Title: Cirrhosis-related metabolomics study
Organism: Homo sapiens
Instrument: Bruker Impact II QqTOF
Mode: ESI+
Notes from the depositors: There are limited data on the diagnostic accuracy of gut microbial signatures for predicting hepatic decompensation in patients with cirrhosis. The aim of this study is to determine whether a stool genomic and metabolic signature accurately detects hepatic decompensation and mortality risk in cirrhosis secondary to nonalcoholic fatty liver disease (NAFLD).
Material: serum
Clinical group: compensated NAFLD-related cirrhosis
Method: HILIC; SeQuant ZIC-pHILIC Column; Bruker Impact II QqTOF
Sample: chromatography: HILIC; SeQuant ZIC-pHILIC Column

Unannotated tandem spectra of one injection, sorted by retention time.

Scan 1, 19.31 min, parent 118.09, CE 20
strong (>30%): 118.09

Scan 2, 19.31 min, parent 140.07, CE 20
strong (>30%): 83.03

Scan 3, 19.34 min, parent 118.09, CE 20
strong (>30%): 118.09

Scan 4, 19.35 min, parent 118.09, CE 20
strong (>30%): 118.09

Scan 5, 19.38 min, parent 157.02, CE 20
strong (>30%): 98.98

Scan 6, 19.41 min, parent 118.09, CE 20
strong (>30%): 118.09

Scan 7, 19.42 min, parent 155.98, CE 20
strong (>30%): 98.98 116.99

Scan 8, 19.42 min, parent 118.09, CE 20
strong (>30%): 118.09

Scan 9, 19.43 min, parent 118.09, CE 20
strong (>30%): 118.09

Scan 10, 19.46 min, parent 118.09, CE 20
strong (>30%): 118.09

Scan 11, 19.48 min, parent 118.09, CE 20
strong (>30%): 118.09

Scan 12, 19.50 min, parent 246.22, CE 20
strong (>30%): 246.21

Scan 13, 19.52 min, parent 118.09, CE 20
strong (>30%): 118.09

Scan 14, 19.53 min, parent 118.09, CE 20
strong (>30%): 118.09

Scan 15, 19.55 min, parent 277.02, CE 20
strong (>30%): 98.98 116.99 157.02

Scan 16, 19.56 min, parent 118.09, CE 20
strong (>30%): 118.09

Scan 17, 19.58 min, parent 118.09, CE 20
strong (>30%): 118.09

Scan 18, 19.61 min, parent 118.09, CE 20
strong (>30%): 118.09

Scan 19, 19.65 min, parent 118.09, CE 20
strong (>30%): 118.09

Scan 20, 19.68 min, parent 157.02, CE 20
strong (>30%): 98.98

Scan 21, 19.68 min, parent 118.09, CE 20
strong (>30%): 118.09

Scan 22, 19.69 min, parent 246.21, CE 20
strong (>30%): 246.21

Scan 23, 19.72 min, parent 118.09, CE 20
strong (>30%): 118.09

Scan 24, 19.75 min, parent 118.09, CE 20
strong (>30%): 118.09

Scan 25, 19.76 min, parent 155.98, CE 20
strong (>30%): 98.98

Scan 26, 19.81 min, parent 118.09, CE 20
strong (>30%): 118.09

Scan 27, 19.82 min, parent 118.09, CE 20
strong (>30%): 118.09

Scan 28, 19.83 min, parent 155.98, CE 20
strong (>30%): 98.98

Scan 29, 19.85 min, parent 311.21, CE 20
strong (>30%): 311.21

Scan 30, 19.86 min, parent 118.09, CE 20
strong (>30%): 118.09

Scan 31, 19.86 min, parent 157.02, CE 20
strong (>30%): 98.98

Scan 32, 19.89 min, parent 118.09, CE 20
strong (>30%): 118.09

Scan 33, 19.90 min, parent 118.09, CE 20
strong (>30%): 118.09

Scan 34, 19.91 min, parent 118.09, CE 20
strong (>30%): 118.09

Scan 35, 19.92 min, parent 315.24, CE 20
strong (>30%): 315.24

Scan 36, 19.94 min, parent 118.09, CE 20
strong (>30%): 118.09

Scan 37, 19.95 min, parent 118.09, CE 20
strong (>30%): 118.09

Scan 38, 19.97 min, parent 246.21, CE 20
strong (>30%): 246.21

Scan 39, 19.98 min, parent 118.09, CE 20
strong (>30%): 118.09

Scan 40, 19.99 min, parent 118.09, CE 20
strong (>30%): 118.09

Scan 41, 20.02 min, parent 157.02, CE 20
strong (>30%): 98.98

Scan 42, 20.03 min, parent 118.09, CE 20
strong (>30%): 118.09

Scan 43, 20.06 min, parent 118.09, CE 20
strong (>30%): 118.09

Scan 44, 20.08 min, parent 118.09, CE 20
strong (>30%): 118.09

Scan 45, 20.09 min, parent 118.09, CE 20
strong (>30%): 118.09

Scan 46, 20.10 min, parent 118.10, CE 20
strong (>30%): 118.09

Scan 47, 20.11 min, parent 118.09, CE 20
strong (>30%): 118.09

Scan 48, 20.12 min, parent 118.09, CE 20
strong (>30%): 118.09

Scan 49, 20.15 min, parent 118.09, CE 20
strong (>30%): 118.09

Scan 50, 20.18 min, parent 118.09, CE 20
strong (>30%): 118.09

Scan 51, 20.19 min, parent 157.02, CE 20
strong (>30%): 98.98

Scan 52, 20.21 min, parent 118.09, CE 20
strong (>30%): 118.09

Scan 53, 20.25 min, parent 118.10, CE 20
strong (>30%): 118.09

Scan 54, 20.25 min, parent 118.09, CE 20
strong (>30%): 118.09

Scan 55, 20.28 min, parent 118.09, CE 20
strong (>30%): 118.09

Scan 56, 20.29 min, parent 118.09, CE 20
strong (>30%): 118.09

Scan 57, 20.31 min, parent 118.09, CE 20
strong (>30%): 118.09

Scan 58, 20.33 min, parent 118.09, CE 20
strong (>30%): 118.09

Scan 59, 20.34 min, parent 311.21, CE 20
strong (>30%): 311.21

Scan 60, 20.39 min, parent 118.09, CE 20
strong (>30%): 118.09

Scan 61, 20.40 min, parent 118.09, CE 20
strong (>30%): 118.09

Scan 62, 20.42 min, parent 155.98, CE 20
strong (>30%): 98.98

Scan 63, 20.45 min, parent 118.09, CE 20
strong (>30%): 118.09

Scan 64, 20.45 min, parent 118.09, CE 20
strong (>30%): 118.09

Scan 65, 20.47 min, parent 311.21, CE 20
strong (>30%): 311.21

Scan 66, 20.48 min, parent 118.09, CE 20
strong (>30%): 118.09

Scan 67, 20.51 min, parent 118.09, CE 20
strong (>30%): 118.09

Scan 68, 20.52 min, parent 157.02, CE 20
strong (>30%): 98.98

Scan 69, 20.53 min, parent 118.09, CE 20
strong (>30%): 118.09

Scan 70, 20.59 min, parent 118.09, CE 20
strong (>30%): 118.09

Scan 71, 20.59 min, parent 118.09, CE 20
strong (>30%): 118.09

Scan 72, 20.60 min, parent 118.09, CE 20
strong (>30%): 118.09

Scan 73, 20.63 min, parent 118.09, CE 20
strong (>30%): 118.09

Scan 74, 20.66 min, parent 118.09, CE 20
strong (>30%): 118.09
